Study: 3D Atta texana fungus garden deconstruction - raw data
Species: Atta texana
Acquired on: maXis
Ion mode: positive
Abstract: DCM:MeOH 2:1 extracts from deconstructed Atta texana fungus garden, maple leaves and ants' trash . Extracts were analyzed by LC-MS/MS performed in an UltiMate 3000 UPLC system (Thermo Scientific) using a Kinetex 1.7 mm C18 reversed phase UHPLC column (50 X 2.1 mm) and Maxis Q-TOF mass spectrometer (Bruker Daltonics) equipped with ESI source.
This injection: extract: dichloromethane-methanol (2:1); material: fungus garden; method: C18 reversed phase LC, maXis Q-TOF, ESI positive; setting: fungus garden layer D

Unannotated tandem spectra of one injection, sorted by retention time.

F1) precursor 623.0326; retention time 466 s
M/Z,relative abundance
393.970,19
413.975,14
415.972,13
455.988,19
475.993,18
477.989,40
540.005,100
541.007,11
558.016,35
623.032,80

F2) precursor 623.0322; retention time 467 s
M/Z,relative abundance
331.954,12
393.970,26
413.977,21
415.970,15
455.988,22
475.993,22
477.987,50
540.008,94
558.018,29
623.035,100

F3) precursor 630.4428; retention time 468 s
M/Z,relative abundance
117.091,66
175.133,44
233.174,64
313.198,35
331.207,35
389.248,75
447.294,100
448.298,29
505.337,77
563.373,48

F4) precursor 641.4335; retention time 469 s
M/Z,relative abundance
117.091,11
175.134,11
233.176,7
363.266,7
389.252,20
423.285,11
447.295,18
505.337,14
563.376,13
641.437,100

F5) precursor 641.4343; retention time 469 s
M/Z,relative abundance
233.174,7
331.208,6
363.262,7
389.249,12
423.285,10
447.294,15
505.334,11
563.377,9
621.415,6
641.433,100

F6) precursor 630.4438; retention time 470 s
M/Z,relative abundance
117.091,37
175.131,64
233.176,35
308.150,27
313.200,37
331.207,32
389.251,75
447.294,100
505.335,74
563.374,46

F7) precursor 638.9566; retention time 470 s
M/Z,relative abundance
117.091,54
175.133,71
233.174,53
389.250,98
447.292,100
505.332,80
563.374,42
636.289,44
636.412,52
637.411,49

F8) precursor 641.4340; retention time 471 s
M/Z,relative abundance
117.091,9
175.134,9
186.123,6
233.174,7
389.253,17
447.291,15
448.296,7
505.333,11
563.370,6
641.434,100

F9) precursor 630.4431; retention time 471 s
M/Z,relative abundance
117.088,41
175.133,90
233.173,63
308.149,31
313.198,40
331.210,54
389.251,100
447.292,84
505.333,64
563.378,55

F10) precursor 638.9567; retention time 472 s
M/Z,relative abundance
117.092,52
175.131,75
389.247,81
447.293,100
563.376,64
576.390,83
635.285,60
636.292,95
636.409,81
637.406,86

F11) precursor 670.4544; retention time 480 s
M/Z,relative abundance
117.091,12
175.133,23
186.122,13
233.173,15
319.298,12
389.251,25
447.291,26
505.333,23
563.376,12
670.455,100

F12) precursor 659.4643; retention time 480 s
M/Z,relative abundance
117.091,65
175.133,79
233.174,51
313.199,59
331.211,54
389.249,100
447.292,96
505.334,73
563.381,79
621.416,44

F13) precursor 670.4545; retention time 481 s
M/Z,relative abundance
117.091,10
175.133,10
186.122,8
233.174,10
389.249,16
447.292,19
505.333,17
563.374,8
568.421,24
670.455,100

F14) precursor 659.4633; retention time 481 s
M/Z,relative abundance
117.092,47
175.135,52
233.174,48
331.207,39
389.250,100
447.292,74
505.332,56
563.371,53
621.421,34
657.470,28

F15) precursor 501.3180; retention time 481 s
M/Z,relative abundance
165.090,3
201.125,2
401.225,8
409.349,5
421.343,9
437.341,3
438.345,31
439.352,11
440.357,4
501.318,100

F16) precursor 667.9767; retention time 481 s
M/Z,relative abundance
117.091,60
175.133,56
233.176,50
331.210,41
389.251,100
447.291,88
452.298,34
505.333,69
563.376,58
622.026,45

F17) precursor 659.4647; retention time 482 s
M/Z,relative abundance
117.091,46
175.134,65
211.097,47
233.173,49
331.214,39
389.251,100
447.290,72
505.333,58
563.380,48
621.417,30

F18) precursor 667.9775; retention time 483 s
M/Z,relative abundance
175.133,35
233.175,37
331.207,18
389.251,44
447.292,45
505.333,34
622.027,44
665.297,100
665.430,20
666.302,58

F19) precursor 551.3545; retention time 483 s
M/Z,relative abundance
167.071,17
185.079,91
186.082,8
233.127,12
279.204,10
379.205,10
439.228,36
491.329,10
549.343,7
551.351,100

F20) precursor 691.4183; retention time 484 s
M/Z,relative abundance
109.102,5
119.084,5
163.148,4
190.123,6
279.121,8
345.213,6
688.448,6
689.430,5
689.514,5
691.415,100

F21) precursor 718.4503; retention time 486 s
M/Z,relative abundance
270.150,9
288.160,16
306.170,14
334.163,21
352.175,15
598.407,9
658.427,26
659.431,13
716.435,11
718.449,100

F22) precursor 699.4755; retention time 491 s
M/Z,relative abundance
175.133,14
186.124,11
233.175,12
331.208,10
389.250,24
447.293,28
505.336,20
563.374,18
621.419,15
699.476,100

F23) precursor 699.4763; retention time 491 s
M/Z,relative abundance
117.091,14
175.133,12
233.176,10
389.250,14
447.291,20
505.334,19
563.373,11
621.421,11
679.457,8
699.474,100

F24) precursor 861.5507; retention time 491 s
M/Z,relative abundance
149.059,12
163.111,11
415.176,100
416.179,26
471.238,76
472.243,20
527.302,72
528.306,18
563.229,17
619.292,12

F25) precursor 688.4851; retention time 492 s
M/Z,relative abundance
117.091,95
157.123,46
175.134,89
233.175,93
331.208,57
389.249,94
447.290,100
505.333,94
563.374,55
621.417,59

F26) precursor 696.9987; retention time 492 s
M/Z,relative abundance
117.090,46
175.133,88
233.174,64
331.209,36
389.250,97
447.293,100
448.298,37
505.334,79
563.373,32
621.411,47

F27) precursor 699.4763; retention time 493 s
M/Z,relative abundance
117.090,17
175.135,16
233.174,22
336.144,17
389.251,36
447.291,29
505.336,35
563.376,26
621.420,16
699.474,100

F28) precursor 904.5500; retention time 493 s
M/Z,relative abundance
358.201,11
537.250,16
538.259,20
565.247,19
607.253,10
625.266,46
626.270,19
844.523,17
845.519,9
904.543,100

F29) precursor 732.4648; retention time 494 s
M/Z,relative abundance
260.164,19
288.160,8
306.170,41
307.172,7
324.180,9
560.314,7
620.339,5
672.445,26
673.450,6
732.466,100

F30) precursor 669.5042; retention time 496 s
M/Z,relative abundance
132.104,18
234.149,69
244.139,18
262.142,24
279.132,19
280.153,100
281.154,18
353.213,20
622.031,45
623.459,18

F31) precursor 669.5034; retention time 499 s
M/Z,relative abundance
216.138,19
234.147,29
262.144,17
280.153,100
281.161,14
284.150,25
298.165,42
335.195,32
409.273,14
568.422,26

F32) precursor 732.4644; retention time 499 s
M/Z,relative abundance
242.154,10
260.163,9
288.158,11
306.169,20
324.183,10
560.319,8
612.425,10
672.446,28
673.446,12
732.465,100

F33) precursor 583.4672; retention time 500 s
M/Z,relative abundance
190.122,18
208.135,15
234.111,31
236.128,32
252.121,42
253.125,14
254.138,100
255.139,14
278.179,14
280.115,22

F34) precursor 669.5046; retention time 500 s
M/Z,relative abundance
234.147,31
235.134,22
244.138,23
254.140,33
262.145,41
280.154,79
298.165,56
335.197,100
465.333,36
622.030,30

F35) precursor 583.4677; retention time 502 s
M/Z,relative abundance
132.104,10
190.123,17
208.135,10
236.129,100
237.134,15
238.108,88
239.111,20
254.138,34
256.120,9
457.372,8

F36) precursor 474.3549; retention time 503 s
M/Z,relative abundance
121.101,1
187.076,3
197.079,3
198.082,2
215.071,1
250.103,3
362.231,39
363.232,8
364.237,1
474.355,100

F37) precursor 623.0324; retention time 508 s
M/Z,relative abundance
331.952,11
393.970,18
415.975,15
455.988,18
475.991,23
477.990,39
540.007,97
541.008,12
558.017,32
623.034,100

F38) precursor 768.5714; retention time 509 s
M/Z,relative abundance
283.117,16
379.223,57
380.226,14
491.348,68
492.349,21
551.370,29
663.495,100
664.501,33
765.484,20
766.479,18

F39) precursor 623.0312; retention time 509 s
M/Z,relative abundance
278.136,20
393.970,22
413.975,16
415.973,18
455.987,21
475.992,19
477.988,44
540.007,93
558.018,33
623.031,100

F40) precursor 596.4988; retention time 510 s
M/Z,relative abundance
197.128,20
225.123,100
243.135,33
309.254,25
337.246,72
355.259,74
439.315,42
467.383,52
551.441,58
552.442,20

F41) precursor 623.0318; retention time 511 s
M/Z,relative abundance
278.138,12
331.954,12
393.971,19
415.973,13
455.991,13
475.996,20
477.988,33
540.007,91
558.018,23
623.035,100

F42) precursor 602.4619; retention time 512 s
M/Z,relative abundance
217.122,40
221.042,26
235.131,29
241.072,26
258.149,74
276.159,100
322.166,66
336.179,61
434.292,26
602.467,45

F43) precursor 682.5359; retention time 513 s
M/Z,relative abundance
223.144,66
269.149,64
353.207,54
363.264,51
381.275,86
423.287,80
465.332,81
577.457,100
578.461,39
637.480,43

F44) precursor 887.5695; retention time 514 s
M/Z,relative abundance
531.236,10
549.251,10
559.235,11
591.260,100
592.263,33
593.266,6
608.264,17
609.270,40
610.275,12
887.569,12

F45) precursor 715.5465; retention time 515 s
M/Z,relative abundance
211.059,8
250.253,10
262.252,100
263.256,19
280.263,11
284.149,9
396.274,7
516.475,12
534.487,9
610.467,18

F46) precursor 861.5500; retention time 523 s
M/Z,relative abundance
415.175,100
416.178,24
471.237,84
472.241,23
527.301,85
528.304,28
563.228,19
581.237,14
619.291,13
675.354,13

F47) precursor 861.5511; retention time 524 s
M/Z,relative abundance
163.113,13
415.177,100
416.180,32
471.240,89
472.242,23
527.302,87
528.307,30
563.229,22
581.238,13
861.555,21

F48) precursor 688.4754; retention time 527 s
M/Z,relative abundance
244.132,6
262.145,6
308.150,18
309.151,5
516.330,12
576.349,11
628.456,25
629.458,10
686.460,11
688.476,100

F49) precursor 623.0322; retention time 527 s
M/Z,relative abundance
264.124,25
393.972,27
413.975,14
415.973,19
455.987,22
475.993,19
477.990,38
540.006,100
558.017,32
623.033,93

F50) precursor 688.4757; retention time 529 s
M/Z,relative abundance
244.133,6
262.143,5
280.153,5
308.148,15
516.330,7
576.351,10
628.455,18
629.455,6
686.460,13
688.473,100

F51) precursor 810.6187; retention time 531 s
M/Z,relative abundance
277.153,33
305.149,100
323.159,49
379.221,52
435.286,57
491.347,36
551.364,39
593.415,33
705.539,92
706.547,46

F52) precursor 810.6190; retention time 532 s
M/Z,relative abundance
277.153,32
305.149,100
323.159,57
379.220,41
417.272,37
435.284,63
491.345,43
551.367,34
705.542,66
706.542,35

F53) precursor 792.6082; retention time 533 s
M/Z,relative abundance
184.075,13
303.203,12
334.165,12
345.217,100
346.220,21
362.164,14
380.170,12
389.206,31
445.269,12
789.531,11

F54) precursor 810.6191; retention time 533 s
M/Z,relative abundance
305.152,71
323.160,50
361.212,53
379.223,100
435.286,82
491.347,79
509.359,52
551.371,77
705.541,98
706.541,58

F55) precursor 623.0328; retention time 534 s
M/Z,relative abundance
262.108,11
331.952,12
393.970,24
413.977,13
455.989,19
475.994,20
477.987,45
540.007,100
558.018,37
623.032,93

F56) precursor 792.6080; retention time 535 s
M/Z,relative abundance
184.074,28
331.161,15
345.219,100
346.216,18
362.160,53
380.170,28
389.210,21
407.218,16
789.549,19
790.555,21

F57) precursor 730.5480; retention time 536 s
M/Z,relative abundance
210.074,21
267.090,22
270.096,32
382.222,84
494.348,24
512.358,43
618.393,22
624.485,100
625.472,22
728.503,27

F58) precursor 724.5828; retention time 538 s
M/Z,relative abundance
279.133,21
353.206,14
391.257,100
392.261,21
409.269,12
465.331,31
521.392,17
595.465,14
679.523,17
680.522,9

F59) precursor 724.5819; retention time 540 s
M/Z,relative abundance
335.197,100
336.201,19
353.207,13
377.244,12
391.257,9
465.333,43
466.338,10
595.467,11
679.526,21
680.532,9

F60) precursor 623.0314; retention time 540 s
M/Z,relative abundance
393.970,20
413.976,16
415.972,17
455.986,20
475.997,26
477.986,41
540.006,100
541.010,14
558.014,34
623.031,92

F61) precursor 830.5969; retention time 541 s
M/Z,relative abundance
247.098,21
275.092,13
291.084,12
293.102,34
309.100,14
311.114,100
312.113,13
367.175,36
764.556,20
830.599,19

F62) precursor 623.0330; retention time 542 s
M/Z,relative abundance
393.972,22
413.974,14
415.969,11
455.984,21
475.993,26
477.988,43
540.006,100
541.009,10
558.015,31
623.032,93

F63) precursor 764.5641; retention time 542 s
M/Z,relative abundance
193.134,3
305.153,4
306.132,3
323.158,5
379.218,3
495.257,6
593.421,3
705.544,5
706.546,3
764.565,100

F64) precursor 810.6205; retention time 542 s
M/Z,relative abundance
305.151,18
323.162,22
379.222,15
421.233,14
435.284,16
593.417,29
594.419,14
705.540,100
706.546,47
707.545,13

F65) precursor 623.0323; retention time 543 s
M/Z,relative abundance
393.971,19
413.977,16
415.976,13
455.987,21
475.995,25
477.990,42
540.006,94
541.006,12
558.016,29
623.033,100

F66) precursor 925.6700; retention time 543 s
M/Z,relative abundance
314.173,11
342.170,17
370.165,11
388.174,40
404.168,12
406.186,100
407.191,21
462.247,27
536.318,11
925.670,19

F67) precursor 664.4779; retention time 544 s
M/Z,relative abundance
278.138,31
324.143,12
334.202,17
380.206,22
440.228,24
492.330,15
552.352,72
553.356,23
662.494,21
664.478,100

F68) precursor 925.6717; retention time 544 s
M/Z,relative abundance
342.171,12
360.178,13
370.164,12
388.174,33
404.171,9
406.186,100
407.190,21
462.250,28
480.258,11
925.671,18

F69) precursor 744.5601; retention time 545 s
M/Z,relative abundance
221.082,42
239.101,13
249.074,19
265.071,28
267.088,100
276.266,18
283.082,14
285.099,57
286.100,18
341.161,15

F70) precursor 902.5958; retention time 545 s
M/Z,relative abundance
309.133,7
370.161,7
388.173,7
389.182,5
406.186,13
593.281,5
842.576,13
843.584,6
900.588,7
902.595,100

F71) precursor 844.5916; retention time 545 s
M/Z,relative abundance
175.134,17
233.173,17
283.118,100
343.139,32
363.161,17
455.263,20
505.338,18
563.381,17
621.409,17
841.556,18

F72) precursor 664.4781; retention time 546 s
M/Z,relative abundance
216.136,11
260.127,19
278.140,18
380.205,10
440.229,17
550.373,16
552.354,65
553.357,17
662.498,34
664.479,100

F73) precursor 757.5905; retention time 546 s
M/Z,relative abundance
238.073,15
294.134,41
312.145,27
350.197,31
368.207,41
424.269,100
425.275,28
480.332,16
498.342,32
554.403,34

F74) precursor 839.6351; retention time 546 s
M/Z,relative abundance
316.155,24
334.164,22
344.145,17
360.143,20
362.161,100
363.164,32
380.172,84
381.172,22
436.234,57
839.636,24

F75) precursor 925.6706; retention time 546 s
M/Z,relative abundance
360.180,15
364.169,12
370.162,18
388.177,36
404.168,14
406.185,100
407.186,24
424.193,13
462.246,46
925.665,21

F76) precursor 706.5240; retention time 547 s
M/Z,relative abundance
306.135,22
324.141,12
370.150,14
436.270,13
438.282,11
482.274,42
483.280,17
594.400,55
595.404,20
706.526,100

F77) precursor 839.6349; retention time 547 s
M/Z,relative abundance
316.156,21
334.164,15
338.161,16
360.143,15
362.159,100
363.163,19
380.170,79
436.232,43
563.228,38
839.632,22

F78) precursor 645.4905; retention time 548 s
M/Z,relative abundance
177.088,100
178.091,9
193.119,34
265.178,18
286.143,2
309.203,18
310.205,3
337.234,20
338.235,4
469.352,7

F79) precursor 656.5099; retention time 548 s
M/Z,relative abundance
149.059,20
177.055,6
193.052,6
195.065,12
221.044,21
239.054,100
240.059,8
241.068,10
295.118,14
313.126,8

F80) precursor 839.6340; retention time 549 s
M/Z,relative abundance
290.176,12
316.155,14
334.165,19
344.146,16
362.160,100
363.160,27
380.168,64
381.171,25
436.232,37
839.631,15

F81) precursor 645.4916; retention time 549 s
M/Z,relative abundance
177.088,100
190.121,17
193.120,30
265.178,16
286.143,20
304.155,10
309.204,19
337.235,14
378.226,33
406.221,10

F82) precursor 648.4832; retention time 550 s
M/Z,relative abundance
177.089,19
190.123,54
245.117,26
286.145,100
304.157,58
322.166,26
332.223,22
378.227,94
406.223,44
648.484,22

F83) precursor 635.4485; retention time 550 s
M/Z,relative abundance
409.180,3
411.199,3
521.309,12
522.314,4
523.325,23
524.325,4
525.334,2
579.396,2
633.433,29
635.448,100

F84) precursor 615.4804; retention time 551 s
M/Z,relative abundance
151.076,15
169.051,20
177.088,100
193.118,46
195.065,31
197.081,22
223.059,32
241.070,31
309.201,16
337.237,12

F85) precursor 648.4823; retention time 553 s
M/Z,relative abundance
190.122,51
245.117,20
286.144,100
304.153,52
322.164,55
350.159,27
378.229,26
434.288,23
462.284,24
648.486,19

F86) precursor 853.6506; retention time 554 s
M/Z,relative abundance
288.160,11
306.170,14
316.153,10
332.149,11
333.154,7
334.165,100
335.166,26
352.175,26
464.296,11
853.647,9

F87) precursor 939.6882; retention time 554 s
M/Z,relative abundance
314.174,12
332.184,21
360.179,28
378.190,100
379.192,29
396.202,17
438.214,12
550.339,10
659.275,11
939.682,21

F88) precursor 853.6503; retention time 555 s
M/Z,relative abundance
288.160,12
306.171,13
332.150,27
334.164,100
335.170,16
350.157,9
352.175,44
464.300,10
519.342,10
853.655,10

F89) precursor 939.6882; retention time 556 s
M/Z,relative abundance
314.176,24
332.182,18
342.169,12
360.179,46
378.190,100
379.195,32
396.201,17
420.199,15
438.211,13
939.688,19

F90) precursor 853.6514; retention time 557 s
M/Z,relative abundance
288.161,16
306.170,24
316.156,14
332.148,18
334.165,85
335.167,10
350.160,13
352.174,100
353.179,17
853.651,19

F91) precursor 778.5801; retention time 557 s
M/Z,relative abundance
184.074,1
308.148,1
329.249,1
348.281,1
433.301,1
496.311,1
504.300,1
775.530,1
776.534,1
778.579,100

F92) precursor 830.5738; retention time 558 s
M/Z,relative abundance
306.169,7
334.164,13
335.168,5
352.174,13
353.177,5
658.427,6
770.556,19
771.561,9
828.560,5
830.575,100

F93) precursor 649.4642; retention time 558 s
M/Z,relative abundance
167.069,5
213.075,29
304.151,9
365.193,7
535.326,10
536.329,5
537.339,23
538.341,8
647.449,24
649.462,100

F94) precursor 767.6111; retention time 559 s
M/Z,relative abundance
234.149,13
288.122,10
290.139,14
306.133,28
308.149,100
309.151,11
382.222,8
480.336,14
666.530,10
767.601,9

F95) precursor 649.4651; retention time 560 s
M/Z,relative abundance
213.075,41
214.080,6
477.321,9
535.321,7
537.341,18
538.343,6
589.446,13
590.448,5
647.450,26
649.466,100

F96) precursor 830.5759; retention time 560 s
M/Z,relative abundance
288.160,8
306.170,5
334.164,25
335.166,5
352.177,12
658.442,3
770.556,16
771.557,6
828.550,8
830.576,100

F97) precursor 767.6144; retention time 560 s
M/Z,relative abundance
210.076,13
290.139,18
306.133,25
308.150,100
309.152,18
350.195,17
382.225,40
424.270,21
554.405,27
666.530,49

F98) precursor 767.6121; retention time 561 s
M/Z,relative abundance
244.131,10
262.143,10
290.138,17
306.133,15
308.149,100
309.151,16
326.161,10
382.222,13
424.269,9
666.531,18

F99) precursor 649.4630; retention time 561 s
M/Z,relative abundance
167.069,10
195.065,10
213.076,68
365.195,9
477.317,27
535.325,26
537.336,16
589.443,33
647.448,53
649.463,100

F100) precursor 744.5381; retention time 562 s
M/Z,relative abundance
262.143,5
290.139,7
308.150,19
460.268,5
572.391,14
632.410,9
684.518,22
685.519,9
742.526,8
744.536,100
